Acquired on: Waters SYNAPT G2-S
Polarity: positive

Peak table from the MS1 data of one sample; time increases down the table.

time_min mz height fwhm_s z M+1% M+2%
1.52 422.1003 4.1e3 17 - - -
1.52 313.0515 4.1e3 20 1 17 -
1.52 218.1383 3.8e3 17 - - -
1.52 191.9729 3.5e3 17 - - -
1.52 224.0388 2.2e3 17 - - -
1.52 120.0194 2.2e3 17 - - -
1.52 208.9758 2.1e3 17 - - -
1.66 136.0619 3.1e4 13 1 8 -
1.66 268.1035 2.2e4 13 - - -
1.66 160.0758 9.4e3 16 1 13 -
1.66 140.0682 4.0e3 158 - - -
1.72 262.1644 1.2e4 16 - - -
1.72 151.9224 3.0e3 28 - - -
1.79 188.0704 4.2e4 37 1 11 -
1.79 146.0600 2.0e4 37 1 9 -
1.79 144.0807 6.9e3 41 - - -
1.79 170.0602 3.5e3 37 - - -
1.79 141.9590 2.4e3 37 - - -
1.85 153.0406 1.3e4 13 - - -
1.93 120.0810 1.1e6 15 1 7 -
1.93 103.0544 1.3e5 15 - - -
1.93 166.0863 7.0e4 15 - - -
1.93 118.0652 3.4e4 15 - - -
1.93 290.1592 3.3e4 20 - - -
1.93 245.0993 7.8e3 12 - - -
1.93 107.0492 4.5e3 20 - - -
1.93 186.1057 3.5e3 12 - - -
1.93 230.0961 2.2e3 15 - - -
1.99 136.0619 1.7e4 17 - - -
1.99 217.1046 1.6e4 12 - - -
1.99 221.0904 4.4e3 28 - - -
1.99 302.1953 3.5e3 12 - - -
1.99 190.0454 3.1e3 25 - - -
2.05 229.1543 2.4e4 15 - - -
2.05 381.0837 2.4e4 15 - - -
2.05 116.0707 1.3e4 15 1 10 -
2.05 173.0798 9.0e3 15 - - -
2.05 202.1072 3.4e3 20 - - -
2.05 330.2009 2.7e3 15 - - -
2.05 136.9309 2.1e3 20 - - -
2.13 188.0705 1.3e5 12 - - -
2.13 146.0600 6.2e4 12 - - -
2.13 316.2108 2.7e4 17 1 16 -
2.13 144.0806 2.1e4 12 - - -
2.13 170.0602 8.8e3 25 - - -
2.13 132.0803 3.4e3 20 - - -
2.13 231.1201 3.1e3 20 - - -
2.13 157.0843 2.7e3 20 - - -
2.13 383.2278 2.6e3 17 - - -
2.13 421.2157 2.6e3 20 - - -
2.19 305.1565 1.6e5 17 - - -
2.19 195.0358 4.3e4 13 - - -
2.19 276.1575 1.5e4 17 - - -
2.19 291.1624 1.4e4 13 - - -
2.19 300.1959 6.5e3 17 - - -
2.19 263.1387 5.9e3 22 - - -
2.19 193.1384 2.8e3 17 - - -
2.19 360.1996 2.6e3 17 - - -
2.19 132.1020 2.5e3 32 - - -
2.19 551.3072 2.5e3 13 - - -
2.19 363.2165 2.4e3 20 - - -
2.27 349.1822 2.7e5 12 - - -
2.27 301.1184 4.1e4 12 - - -
2.27 327.1999 1.6e4 12 1 17 6
2.27 275.1456 5.4e3 17 - - -
2.27 133.0859 4.3e3 22 - - -
2.27 177.1120 2.7e3 22 - - -
2.33 245.1352 2.7e3 24 - - -
2.47 437.2333 2.0e5 12 1 17 -
2.47 415.2517 1.7e4 12 - - -
2.47 215.1247 7.6e3 17 - - -
2.47 179.0631 5.7e3 20 - - -
2.47 234.1480 5.2e3 25 - - -
2.47 416.2255 4.5e3 20 - - -
2.47 227.1043 2.4e3 17 - - -
2.53 289.1610 3.5e3 12 - - -
2.61 481.2596 1.9e5 12 1 19 -
2.61 428.1877 5.1e3 12 - - -
2.67 365.2313 1.0e4 17 - - -
2.67 379.2095 2.6e3 17 - - -
2.75 525.2853 4.0e4 17 1 24 -
2.81 225.1093 1.3e4 20 - - -
2.81 784.4376 2.6e3 28 - - -
2.89 329.2104 2.6e3 28 - - -
2.89 344.2055 2.3e3 17 1 32 -
3.00 316.2115 2.0e4 12 1 16 -
3.08 250.1542 1.8e4 17 - - -
3.28 120.0807 4.6e3 16 - - -
3.41 363.2157 1.3e4 16 1 21 -
3.47 239.0888 5.2e3 15 - - -
3.55 273.1673 3.3e3 28 1 17 -
3.55 130.0651 2.6e3 36 - - -
3.61 229.1408 3.2e3 25 1 15 -
3.61 273.1662 2.3e3 40 1 24 -
3.75 205.0793 2.2e4 12 - - -
3.75 164.0402 9.4e3 12 1 19 -
3.75 126.9716 2.2e3 280 - - -
4.02 137.9876 9.4e3 279 - - -
4.22 241.0682 2.9e4 25 - - -
4.22 185.1148 7.4e3 16 - - -
4.29 347.1843 1.2e4 20 - - -
4.35 179.0633 8.0e3 12 - - -
4.55 193.1200 5.0e3 13 - - -
4.63 190.9331 8.7e3 255 - - -
4.68 406.2158 7.2e3 16 - - -
4.68 192.9485 2.1e3 192 - - -
4.88 113.9638 1.0e4 345 - - -
4.88 208.9435 3.6e3 239 - - -
4.88 167.9172 3.2e3 258 - - -
4.96 191.9399 3.0e3 286 - - -
5.15 229.1409 1.5e4 13 - - -
5.15 195.9119 9.2e3 255 - - -
5.23 268.9099 7.5e3 229 - - -
5.43 329.2100 2.7e3 21 - - -
5.48 218.9278 3.2e3 238 1 15 10
5.48 236.9382 2.9e3 243 - - -
5.56 250.8996 2.6e3 209 - - -
5.62 245.8941 3.4e3 234 - - -
5.70 233.0785 5.5e3 15 - - -
6.23 848.4609 2.4e3 12 - - -
6.29 849.4333 2.2e3 21 - - -
6.44 347.2205 1.6e5 24 - - -
6.44 756.5487 4.7e3 33 1 53 -
6.44 460.3754 3.9e3 17 - - -
6.44 762.5024 2.9e3 59 - - -
6.52 780.5483 5.0e3 33 1 50 -
6.52 781.5454 2.4e3 26 - - -
6.58 806.5646 3.0e4 43 1 49 -
6.58 828.5466 8.9e3 29 1 55 -
6.58 516.2951 8.6e3 12 - - -
6.58 804.5469 6.3e3 29 1 50 -
6.58 830.5610 5.2e3 25 1 45 -
6.58 491.3309 3.0e3 38 - - -
6.58 788.5168 2.3e3 117 1 40 -
6.66 480.2752 3.9e5 16 1 26 -
6.66 462.2647 1.9e5 16 1 26 -
6.66 538.2774 1.8e5 21 - - -
6.66 498.2851 9.7e4 21 - - -
6.66 554.2432 5.4e4 21 - - -
6.66 560.2594 4.1e4 21 1 29 -
6.66 569.2073 2.3e4 16 - - -
6.66 337.2513 2.3e4 21 - - -
6.66 520.2671 2.1e4 16 - - -
6.66 355.2613 1.3e4 21 - - -
6.66 450.2644 9.1e3 16 - - -
6.66 126.0220 7.1e3 16 - - -
6.66 551.1961 5.8e3 16 - - -
6.66 571.2125 5.6e3 21 - - -
6.66 561.7228 4.7e3 16 - - -
6.66 458.3600 4.2e3 29 - - -
6.66 279.1558 3.8e3 16 - - -
6.66 833.5855 2.9e3 34 - - -
6.66 135.0805 2.9e3 38 - - -
6.78 363.2151 2.9e5 25 - - -
6.78 496.2698 1.0e5 21 1 28 -
6.78 536.2619 7.1e4 21 1 27 -
6.78 478.2596 3.4e4 16 1 30 -
6.78 514.2799 2.9e4 17 - - -
6.78 558.2435 2.3e4 16 1 32 -
6.78 460.2489 2.0e4 21 1 27 -
6.78 552.2278 1.9e4 17 1 28 -
6.78 407.2021 9.6e3 21 1 24 -
6.78 335.2361 8.1e3 25 - - -
6.78 331.2250 7.3e3 25 1 22 -
6.78 353.2458 5.4e3 29 - - -
6.78 567.1925 4.9e3 17 - - -
6.78 568.1986 4.6e3 17 - - -
6.78 475.3357 3.7e3 21 - - -
6.78 738.5076 2.6e3 21 - - -
6.78 611.2248 2.1e3 12 - - -
6.87 503.2970 1.4e4 17 - - -
6.87 485.2867 9.9e3 17 - - -
6.87 441.2973 4.9e3 13 - - -
6.87 313.2153 4.8e3 17 - - -
6.87 505.3131 4.2e3 21 - - -
6.87 527.2961 3.8e3 42 - - -
6.93 518.2515 1.3e4 17 1 33 -
6.93 473.3227 4.6e3 17 - - -
6.93 513.3146 4.6e3 21 - - -
6.93 767.5354 2.9e3 83 - - -
7.01 213.1458 2.1e4 13 - - -
7.01 315.2310 4.2e3 17 - - -
7.07 461.2880 7.2e4 26 1 29 -
7.07 255.2106 3.2e3 21 - - -
7.07 514.3082 3.1e3 16 - - -
7.07 269.1889 2.3e3 50 - - -
7.07 483.2706 2.3e3 38 - - -
7.07 285.2204 2.1e3 42 - - -
7.15 489.3189 9.0e4 12 1 29 -
7.15 471.3084 4.4e4 12 1 28 -
7.15 453.2979 1.5e4 12 1 32 -
7.15 427.3187 1.5e4 33 - - -
7.15 417.2795 1.2e4 16 1 26 -
7.15 305.1652 8.8e3 26 - - -
7.15 409.3077 6.6e3 29 - - -
7.15 407.2919 6.1e3 26 - - -
7.15 245.1532 4.4e3 24 - - -
7.15 199.1477 4.1e3 38 - - -
7.15 549.3566 3.8e3 12 - - -
7.15 173.1323 3.8e3 33 - - -
7.15 201.1634 3.3e3 38 - - -
7.15 425.3030 3.2e3 43 - - -
7.15 482.2907 3.0e3 12 - - -
7.15 189.1269 3.0e3 24 - - -
7.15 536.2935 2.9e3 33 - - -
7.15 183.1172 2.8e3 33 - - -
7.15 177.1269 2.6e3 21 - - -
7.15 191.1428 2.5e3 26 - - -
7.15 171.1169 2.4e3 38 - - -
7.15 431.3150 2.3e3 24 - - -
7.21 221.1146 5.4e4 17 - - -
7.21 511.3006 4.8e4 12 1 34 -
7.21 261.1095 4.3e4 17 1 15 -
7.21 391.2075 3.3e4 17 1 20 -
7.21 505.3320 4.9e3 21 - - -
7.21 461.3059 4.1e3 24 - - -
7.21 395.2386 4.1e3 17 - - -
7.21 475.3368 4.0e3 46 - - -
7.21 128.0622 3.1e3 38 - - -
7.21 145.1010 3.0e3 38 - - -
7.21 213.1631 2.6e3 38 - - -
7.21 157.1012 2.6e3 38 - - -
7.21 185.1323 2.5e3 38 - - -
7.27 355.2621 1.4e5 12 1 24 -
7.27 373.2726 1.0e5 12 - - -
7.27 431.2751 8.3e4 16 - - -
7.27 337.2516 2.7e4 24 1 27 -
7.27 405.1868 2.1e4 21 - - -
7.27 353.2462 1.0e4 21 - - -
7.27 375.2129 8.8e3 26 1 23 -
7.27 319.2409 7.9e3 24 1 31 -
7.27 159.1170 6.8e3 21 - - -
7.27 377.2286 6.5e3 12 - - -
7.27 347.1825 6.3e3 16 - - -
7.27 423.1975 5.1e3 16 - - -
7.27 544.2653 4.2e3 33 - - -
7.27 161.1325 2.4e3 67 - - -
7.36 464.2794 5.0e4 34 1 26 9
7.36 522.2827 1.1e4 34 - - -
7.36 485.2487 6.4e3 21 - - -
7.36 487.3021 5.0e3 29 1 26 -
7.36 509.2848 4.7e3 38 - - -
7.36 486.2607 4.3e3 21 - - -
7.36 463.3018 4.1e3 14 - - -
7.36 538.2446 2.4e3 42 1 44 -
7.42 462.2652 1.8e5 34 1 26 -
7.42 480.2755 6.2e4 34 1 30 -
7.42 538.2780 4.8e4 34 1 30 12
7.42 498.2860 2.3e4 34 1 31 11
7.42 560.2600 2.2e4 34 - - -
7.42 554.2439 1.8e4 34 1 32 -
7.42 520.2674 1.0e4 38 1 33 -
7.42 439.3176 9.6e3 17 - - -
7.42 359.2174 9.4e3 24 - - -
7.42 413.2644 6.1e3 38 1 24 -
7.42 250.6102 4.2e3 24 2 30 -
7.42 502.2577 4.2e3 33 1 41 -
7.42 280.1094 4.1e3 29 2 40 -
7.42 209.1322 3.6e3 29 - - -
7.42 570.2148 3.4e3 24 1 32 -
7.42 427.2824 3.0e3 38 - - -
7.42 576.2306 2.8e3 24 - - -
7.42 259.5959 2.6e3 24 2 30 -
7.42 484.2479 2.4e3 24 - - -
7.50 473.3232 4.6e4 17 1 28 -
7.50 455.3136 3.9e4 22 - - -
7.50 495.3051 1.8e4 14 - - -
7.50 572.2154 9.3e3 29 1 36 41
7.50 447.3080 5.4e3 24 - - -
7.50 395.2929 4.4e3 26 - - -
7.50 516.2968 4.3e3 29 - - -
7.50 249.1461 3.8e3 29 - - -
7.50 245.1528 3.3e3 17 - - -
7.50 187.1481 3.1e3 34 - - -
7.50 141.0699 2.7e3 38 - - -
7.50 175.1477 2.5e3 34 - - -
7.50 562.2604 2.2e3 26 - - -
7.56 233.1532 4.2e3 17 - - -
7.56 277.1405 2.9e3 42 - - -
7.56 289.1767 2.9e3 26 - - -
7.64 279.1559 2.9e4 16 - - -
7.64 405.1869 2.3e4 16 - - -
7.64 469.2917 3.7e3 33 - - -
7.64 433.3287 3.0e3 54 - - -
7.64 379.2437 2.4e3 26 - - -
7.70 415.3200 7.5e3 26 - - -
7.76 303.1558 9.6e3 33 - - -
7.76 263.1628 4.0e3 29 - - -
7.76 595.2817 3.0e3 50 1 44 -
7.76 555.2885 2.6e3 38 1 29 -
7.76 375.1767 2.2e3 33 - - -
7.84 389.1919 1.4e4 21 1 31 -
7.84 335.2180 5.1e3 29 - - -
7.84 133.0637 3.7e3 102 - - -
7.84 441.3337 3.1e3 21 - - -
7.84 405.1680 2.7e3 29 - - -
7.84 315.1936 2.6e3 26 - - -
7.90 445.2927 9.6e4 12 1 27 -
7.90 115.9642 4.5e3 180 - - -
7.90 141.9833 3.9e3 113 - - -
7.90 319.2257 3.3e3 17 - - -
7.90 483.3072 3.2e3 22 - - -
7.90 264.2677 2.6e3 21 - - -
7.99 437.3039 1.1e4 33 - - -
7.99 473.3230 7.5e3 21 - - -
7.99 456.3169 4.2e3 29 - - -
7.99 341.2081 2.8e3 17 - - -
7.99 301.2154 2.5e3 26 - - -
7.99 478.2957 2.3e3 22 - - -
8.05 401.3401 2.7e4 21 - - -
8.05 361.1619 6.6e3 17 - - -
8.05 359.2182 6.4e3 29 - - -
8.05 405.1872 5.8e3 17 - - -
8.05 387.1767 3.3e3 21 - - -
8.05 536.3332 3.1e3 17 - - -
8.13 437.1915 4.0e4 21 - - -
8.13 453.1649 2.1e4 26 - - -
8.13 570.2793 1.1e4 55 1 33 -
8.13 139.9879 9.3e3 109 1 10 -
8.13 621.2991 5.7e3 71 - - -
8.13 492.3070 5.2e3 16 - - -
8.13 415.2093 4.1e3 33 - - -
8.13 465.2836 3.0e3 77 - - -
8.13 592.2624 2.9e3 59 1 54 -
8.13 665.2633 2.8e3 50 1 34 -
8.19 345.1661 1.7e5 17 - - -
8.19 500.2749 6.2e4 17 - - -
8.19 359.2568 3.9e4 12 - - -
8.19 337.2338 7.9e3 17 - - -
8.19 603.2897 5.1e3 73 1 27 19
8.19 285.2205 3.6e3 24 - - -
8.19 221.0808 3.1e3 16 - - -
8.19 659.2528 2.4e3 47 1 42 -
8.25 565.3098 7.5e3 29 - - -
8.25 385.2331 6.3e3 16 1 41 -
8.25 100.9568 5.2e3 113 - - -
8.25 321.2405 2.5e3 16 - - -
8.33 516.3034 1.0e5 30 - - -
8.33 643.2819 2.5e4 50 1 32 18
8.33 496.3282 1.9e4 30 - - -
8.33 623.3130 1.4e4 50 1 31 -
8.33 583.3208 1.2e4 50 1 31 -
8.33 519.3255 8.8e3 17 - - -
8.33 341.3038 7.9e3 47 1 25 -
8.33 540.3036 6.4e3 21 - - -
8.33 546.2802 5.8e3 101 - - -
8.33 401.1911 3.7e3 17 - - -
8.33 533.2823 3.4e3 39 - - -
8.33 457.3266 3.2e3 21 - - -
8.33 522.2825 2.8e3 54 - - -
8.39 359.2391 7.0e3 17 - - -
8.39 413.3024 4.3e3 30 - - -
8.48 385.2724 8.1e5 17 1 24 -
8.48 457.2306 9.7e3 26 - - -
8.54 545.3402 1.4e6 16 - - -
8.54 184.0732 1.1e6 18 1 5 -
8.54 542.3191 7.1e5 18 1 25 -
8.54 566.3188 4.4e5 13 1 27 -
8.54 361.2726 4.3e5 18 1 21 -
8.54 503.2937 1.1e5 18 - - -
8.54 337.2724 5.7e4 18 1 20 -
8.54 524.2724 3.8e4 26 - - -
8.54 124.9997 2.8e4 25 - - -
8.54 547.2854 1.4e4 18 - - -
8.54 240.0991 1.0e4 26 - - -
8.54 269.2259 9.3e3 18 - - -
8.54 820.4629 8.8e3 34 - - -
8.54 104.1071 8.5e3 21 - - -
8.54 203.1792 7.3e3 21 - - -
8.54 497.1571 3.0e3 18 - - -
8.54 287.2355 2.9e3 33 - - -
8.54 573.2939 2.3e3 26 - - -
8.62 528.3027 1.2e5 26 - - -
8.62 410.7562 1.2e4 21 - - -
8.62 341.2079 4.6e3 30 - - -
8.62 421.2747 3.6e3 21 - - -
8.62 794.5684 2.4e3 30 - - -
8.69 577.3894 2.1e5 12 1 28 -
8.69 622.4188 7.1e4 12 - - -
8.69 637.3888 3.6e4 12 - - -
8.69 793.5551 5.2e3 35 - - -
8.69 536.2954 3.2e3 21 - - -
8.69 812.6035 2.7e3 39 - - -
8.75 401.2861 4.8e5 12 1 19 -
8.75 445.3118 4.7e5 12 1 21 -
8.75 489.3378 4.0e5 16 1 23 -
8.75 357.2603 3.6e5 12 1 17 -
8.75 533.3635 3.2e5 16 - - -
8.75 313.2340 1.6e5 12 1 15 -
8.75 508.3375 6.7e4 16 - - -
8.75 504.3054 6.0e4 25 - - -
8.75 505.3106 5.9e4 16 - - -
8.75 363.2881 5.3e4 16 - - -
8.75 484.3821 5.0e4 16 - - -
8.75 549.3377 4.8e4 16 - - -
8.75 423.3300 3.7e4 16 - - -
8.75 379.3039 3.1e4 12 - - -
8.75 467.3557 3.1e4 16 - - -
8.75 708.4043 3.1e4 12 1 39 -
8.75 461.2855 2.9e4 16 - - -
